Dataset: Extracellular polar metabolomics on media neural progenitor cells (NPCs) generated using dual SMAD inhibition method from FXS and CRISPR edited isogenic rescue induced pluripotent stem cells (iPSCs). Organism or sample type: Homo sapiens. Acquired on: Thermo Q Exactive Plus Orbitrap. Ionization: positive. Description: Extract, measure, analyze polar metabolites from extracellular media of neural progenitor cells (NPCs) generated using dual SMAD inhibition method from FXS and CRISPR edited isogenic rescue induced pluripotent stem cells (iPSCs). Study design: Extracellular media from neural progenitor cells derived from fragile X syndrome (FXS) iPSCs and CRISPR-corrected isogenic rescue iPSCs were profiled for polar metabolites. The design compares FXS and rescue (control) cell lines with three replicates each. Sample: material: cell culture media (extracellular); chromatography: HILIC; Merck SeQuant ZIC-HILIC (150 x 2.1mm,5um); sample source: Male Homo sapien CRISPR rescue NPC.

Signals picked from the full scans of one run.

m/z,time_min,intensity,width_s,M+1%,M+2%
162.076,8.09,1.6e6,37,-,-
180.086,8.09,6.2e5,31,-,-
169.058,8.12,2.2e7,18,5,1
151.048,8.12,4.6e6,17,5,-
152.032,8.12,2.5e6,20,6,-
86.060,8.12,2.2e6,6,-,-
296.112,8.12,1.2e6,21,16,-
185.032,8.12,1.1e6,14,-,-
130.041,8.12,6.7e5,16,-,-
104.118,8.14,4.5e6,100,-,-
211.107,8.14,9.6e5,10,-,-
144.065,8.14,7.8e5,21,-,-
131.118,8.16,1.0e7,8,7,-
85.048,8.16,4.4e6,16,4,-
130.045,8.16,3.0e6,10,-,-
146.081,8.16,2.9e6,6,-,-
87.092,8.16,2.4e6,8,-,-
315.114,8.16,1.8e6,17,22,14
153.066,8.16,1.3e6,11,-,-
130.043,8.16,1.1e6,13,-,-
191.040,8.16,6.9e5,24,-,-
331.092,8.16,6.9e5,20,-,-
337.096,8.16,6.6e5,20,-,-
84.041,8.16,5.9e5,6,-,-
130.060,8.16,5.2e5,17,-,-
86.060,8.19,3.5e6,10,-,-
102.055,8.19,2.0e6,17,-,-
218.128,8.19,9.6e5,8,-,-
255.097,8.19,8.1e5,11,-,-
291.118,8.19,7.3e5,10,-,-
84.042,8.19,6.9e5,10,-,-
109.076,8.19,5.6e5,34,-,-
130.050,8.21,4.4e8,16,6,1
147.076,8.21,4.1e8,16,0,1
148.079,8.21,2.3e7,16,2,-
171.076,8.21,1.0e7,16,8,-
148.073,8.21,3.3e6,14,5,-
128.071,8.21,1.6e6,17,-,-
131.047,8.21,1.5e6,13,-,-
194.129,8.21,1.2e6,30,-,-
80.050,8.21,1.1e6,17,-,-
103.087,8.21,8.1e5,21,-,-
180.113,8.21,8.0e5,13,-,-
236.139,8.21,6.6e5,8,-,-
331.110,8.21,5.7e5,11,-,-
84.045,8.23,1.0e8,13,5,-
101.071,8.23,8.7e6,16,5,-
133.061,8.23,1.5e6,6,-,-
85.029,8.23,9.0e5,20,-,-
110.060,8.23,7.2e5,36,-,-
173.092,8.23,5.9e5,17,-,-
112.039,8.23,5.7e5,16,-,-
79.042,8.23,5.4e5,16,-,-
130.045,8.26,2.7e6,13,-,-
210.072,8.26,5.9e5,16,-,-
130.002,8.26,5.7e5,7,-,-
123.055,8.28,3.4e6,14,-,-
84.047,8.28,6.6e5,6,-,-
147.064,8.28,5.8e5,17,-,-
129.066,8.30,6.4e6,24,-,-
147.083,8.30,1.7e6,17,9,-
131.047,8.30,1.6e6,11,-,-
87.056,8.33,7.8e5,13,-,-
133.061,8.35,5.1e6,11,5,-
365.105,8.38,1.1e7,13,14,3
146.165,8.38,7.2e5,143,-,-
74.097,8.40,6.8e6,24,-,-
576.192,8.40,1.5e6,13,25,-
239.102,8.40,5.4e5,11,-,-
125.071,8.49,1.4e6,78,-,-
111.055,8.49,9.0e5,42,-,-
193.097,8.49,8.5e5,34,-,-
237.087,8.49,5.4e5,32,-,-
88.076,8.57,1.1e7,13,-,-
72.081,8.57,2.1e6,20,6,-
178.123,8.59,5.8e6,55,12,-
87.092,8.61,2.5e6,95,-,-
72.081,8.64,2.1e6,52,6,-
88.076,8.66,1.2e7,13,-,-
106.050,8.66,3.8e6,11,4,-
148.060,8.69,1.2e7,11,5,1
105.102,8.69,1.2e7,30,-,-
122.081,8.69,6.8e6,476,-,-
114.103,8.69,1.0e6,89,7,-
102.055,8.69,1.0e6,14,-,-
138.103,8.73,3.1e6,86,-,-
86.097,8.73,1.7e6,27,6,-
152.118,8.73,1.1e6,85,-,-
239.106,8.73,7.2e5,57,-,-
179.154,8.73,5.7e5,37,-,-
250.093,8.73,5.4e5,73,-,-
74.097,8.76,7.2e6,7,-,-
119.090,8.80,1.1e6,110,-,-
140.118,8.85,2.7e6,86,8,-
203.175,8.85,1.1e6,86,12,-
128.118,8.85,6.8e5,93,9,-
104.071,8.88,1.0e6,63,-,-
134.045,8.88,8.2e5,14,-,-
124.087,8.92,2.0e6,89,-,-
105.102,8.95,1.1e7,13,-,-
184.073,8.95,5.5e5,23,-,-
86.097,9.04,1.3e6,23,-,-
127.087,9.26,7.1e5,16,-,-
241.031,9.36,2.8e6,17,6,9
105.103,9.43,1.3e7,27,-,-
74.097,9.43,7.6e6,42,-,-
115.087,9.43,9.2e5,82,-,-
104.107,9.50,6.6e6,10,-,-
105.102,9.52,1.3e7,36,-,-
126.055,9.52,1.0e6,65,-,-
89.079,9.52,6.5e5,151,-,-
127.087,9.52,6.4e5,13,-,-
104.107,9.60,1.2e7,6,-,-
70.066,9.62,5.4e5,163,-,-
88.076,9.67,1.2e7,27,-,-
74.097,9.67,9.1e6,21,-,-
125.071,9.69,1.2e6,34,-,-
123.055,9.72,4.6e6,99,-,-
127.087,9.74,6.2e5,19,-,-
104.107,9.79,1.9e8,7,-,-
123.040,9.79,3.0e6,116,13,-
144.048,9.81,1.4e6,9,-,-
104.118,9.86,2.0e6,11,-,-
104.107,9.91,2.6e8,16,0,-
105.110,9.91,1.5e7,19,2,-
136.062,9.91,4.8e6,6,-,-
221.186,9.91,5.4e5,14,-,-
104.104,9.96,1.6e6,19,-,-
104.112,9.96,7.9e5,21,-,-
104.101,9.96,5.9e5,7,-,-
95.061,9.98,6.9e5,23,-,-
138.102,10.03,1.7e6,4,-,-
140.082,10.03,9.8e5,10,-,-
81.045,10.10,7.1e5,17,7,7
122.071,10.15,1.7e7,33,7,-
88.076,10.15,1.1e7,10,-,-
144.048,10.15,7.4e6,33,-,-
266.109,10.17,5.2e5,30,-,-
265.111,10.19,4.6e7,32,12,4
168.069,10.19,8.1e5,6,-,-
139.098,10.22,8.4e5,27,-,-
139.018,10.22,7.0e5,128,-,-
145.051,10.22,5.2e5,30,-,-
105.102,10.27,1.0e7,16,-,-
104.071,10.27,7.4e5,7,-,-
74.097,10.29,7.9e6,14,-,-
72.081,10.29,1.5e6,23,-,-
88.076,10.31,1.1e7,4,-,-
140.082,10.34,2.4e6,17,7,-
138.102,10.34,1.2e6,17,-,-
115.087,10.34,5.8e5,20,-,-
74.097,10.36,7.0e6,6,-,-
139.018,10.39,7.2e5,55,-,-
88.076,10.41,1.1e7,16,-,-
105.102,10.43,1.1e7,10,-,-
72.081,10.43,1.5e6,19,-,-
140.082,10.51,1.9e6,14,-,-
104.118,10.51,1.8e6,30,-,-
126.055,10.51,8.2e5,7,-,-
127.087,10.55,5.5e5,48,-,-
88.076,10.60,1.2e7,9,-,-
105.103,10.60,1.2e7,17,5,-
203.150,10.60,1.4e6,17,9,-
87.092,10.63,1.2e6,52,-,-
126.055,10.63,7.8e5,10,-,-
138.103,10.70,1.2e6,30,-,-
115.087,10.70,5.8e5,103,8,-
126.103,10.70,5.4e5,36,-,-
141.102,10.72,6.5e5,35,-,-
88.076,10.75,1.2e7,10,-,-
147.113,10.82,6.4e5,13,-,-
74.097,10.89,7.9e6,13,-,-
136.062,10.91,5.7e6,183,-,-
126.055,10.91,9.4e5,107,-,-
115.123,10.96,7.5e5,12,-,-
147.113,10.96,7.0e5,10,-,-
104.118,11.01,6.3e5,6,-,-
88.076,11.08,1.3e7,12,-,-
131.118,11.08,1.2e6,33,-,-
105.102,11.11,1.2e7,14,-,-
125.071,11.11,1.2e6,26,-,-
138.102,11.11,1.1e6,108,-,-
115.123,11.11,7.5e5,26,-,-
127.087,11.11,6.1e5,53,8,-
195.113,11.11,5.8e5,78,11,-
74.097,11.18,7.2e6,13,-,-
88.076,11.20,1.2e7,7,5,-
105.102,11.20,1.2e7,9,-,-
72.081,11.23,1.5e6,29,-,-
130.159,11.32,8.4e5,176,-,-
74.097,11.37,7.6e6,17,-,-
72.081,11.39,1.5e6,74,-,-
126.103,11.42,5.6e5,13,-,-
88.076,11.44,1.3e7,52,-,-
125.071,11.47,1.1e6,32,-,-
139.018,11.47,6.3e5,7,-,-
70.066,11.47,5.2e5,113,8,-
105.102,11.54,1.2e7,9,0,-
105.102,11.71,1.2e7,9,-,-
131.118,11.73,1.3e6,68,-,-
104.071,11.85,8.0e5,17,-,-
105.102,11.88,1.1e7,19,-,-
88.076,12.02,1.2e7,20,-,-
139.018,12.02,6.9e5,62,-,-
104.071,12.07,8.9e5,55,6,-
105.102,12.09,1.1e7,35,-,-
74.097,12.09,7.8e6,13,-,-
125.071,12.09,1.1e6,12,-,-
88.076,12.31,1.2e7,7,-,-
88.076,12.36,1.1e7,7,-,-
74.097,12.36,7.4e6,16,-,-
127.087,12.38,5.9e5,36,-,-
90.092,12.43,2.0e6,163,-,-
104.118,12.48,2.6e6,181,-,-
115.123,12.48,7.6e5,61,-,-
268.186,12.50,5.3e5,29,-,-
147.113,12.53,2.7e7,17,0,-
130.086,12.53,2.0e7,17,7,-
84.081,12.53,9.6e6,12,7,-
74.097,12.53,7.8e6,13,-,-
148.116,12.53,1.9e6,17,6,-
87.092,12.53,1.7e6,204,-,-
129.102,12.53,1.5e6,23,8,-
191.102,12.53,1.3e6,20,9,-
84.081,12.58,9.6e6,14,7,-
127.087,12.60,6.2e5,12,-,-
128.071,12.62,1.1e6,35,7,-
105.102,12.67,1.0e7,10,-,-
88.076,12.72,1.2e7,20,-,-
131.118,12.72,1.2e6,27,-,-
125.071,12.72,9.9e5,14,-,-
138.102,12.74,7.5e5,36,-,-
74.097,12.86,8.2e6,16,-,-
72.081,12.86,1.7e6,22,-,-
126.055,12.86,7.3e5,35,-,-
104.107,12.86,7.0e5,14,-,-
125.071,12.89,9.9e5,19,-,-
115.123,12.89,7.4e5,25,-,-
130.097,12.96,2.9e6,32,-,-
70.066,12.96,6.5e5,10,-,-
124.087,12.98,1.1e6,13,-,-
175.125,12.98,7.5e5,20,-,-
72.081,13.01,1.7e6,9,-,-
175.111,13.01,8.7e5,22,-,-
88.076,13.03,1.0e7,14,-,-
115.123,13.03,8.7e5,9,-,-
70.066,13.03,7.5e5,14,7,-
175.119,13.06,1.3e8,23,7,-
136.062,13.06,4.9e6,10,-,-
219.108,13.06,3.0e6,20,8,-
176.116,13.06,2.0e6,23,6,-
386.206,13.06,1.6e6,19,14,-
158.092,13.06,1.6e6,24,-,-
116.071,13.06,1.2e6,27,7,-
349.230,13.06,1.0e6,16,16,-
104.071,13.06,7.5e5,20,-,-
197.101,13.08,1.1e6,26,-,-
371.212,13.08,6.3e5,19,15,-
175.113,13.10,8.2e5,23,-,-
127.087,13.10,5.5e5,10,-,-
74.097,13.15,8.4e6,32,-,-
88.076,13.20,1.1e7,7,-,-
112.087,13.25,3.6e6,16,-,-
104.071,13.30,7.5e5,7,-,-
125.071,13.32,9.0e5,17,-,-
88.076,13.34,1.1e7,7,-,-
112.087,13.39,3.0e6,14,-,-
88.076,13.42,1.1e7,9,-,-
105.102,13.42,1.0e7,22,-,-
88.076,13.49,1.1e7,7,-,-
74.097,13.49,8.0e6,4,-,-
74.097,13.56,7.9e6,22,-,-
131.118,13.68,1.2e6,64,-,-
127.087,13.68,5.5e5,20,-,-
74.097,13.78,8.3e6,9,-,-
125.071,13.78,9.6e5,25,-,-
127.087,13.80,5.4e5,9,-,-
105.103,13.90,1.0e7,19,-,-
104.071,13.99,8.8e5,54,-,-
88.076,14.02,1.1e7,17,-,-
125.071,14.09,9.2e5,22,-,-
88.076,14.23,1.1e7,19,-,-
105.102,14.28,9.6e6,10,-,-
127.087,14.40,5.7e5,20,-,-
105.102,14.45,9.8e6,12,-,-
144.982,14.50,5.7e5,22,-,-
125.071,14.60,9.3e5,65,-,-
88.076,14.72,1.1e7,20,-,-
113.108,14.81,4.8e6,378,-,-
88.076,14.84,1.1e7,6,-,-
74.097,14.84,8.4e6,6,-,-
105.102,14.86,9.6e6,32,-,-
127.087,14.96,5.9e5,117,-,-
105.102,15.18,8.8e6,17,-,-
104.071,15.18,9.2e5,56,-,-
74.097,15.22,9.0e6,9,-,-
144.982,15.30,1.7e6,90,5,-
146.980,15.44,7.7e5,90,-,-
74.097,15.46,8.9e6,6,-,-
105.102,15.51,8.9e6,13,-,-
88.076,15.54,1.0e7,41,-,-
138.102,15.61,6.1e5,71,-,-
125.071,15.68,8.8e5,30,-,-
74.097,15.75,8.9e6,10,-,-
104.071,15.75,8.7e5,29,-,-
74.097,15.95,8.4e6,6,-,-
105.102,16.00,8.1e6,14,-,-
88.076,16.02,9.3e6,6,-,-
74.097,16.12,9.0e6,14,-,-
74.097,16.21,9.2e6,10,-,-
105.103,16.36,8.3e6,13,-,-
104.071,16.43,8.8e5,27,-,-
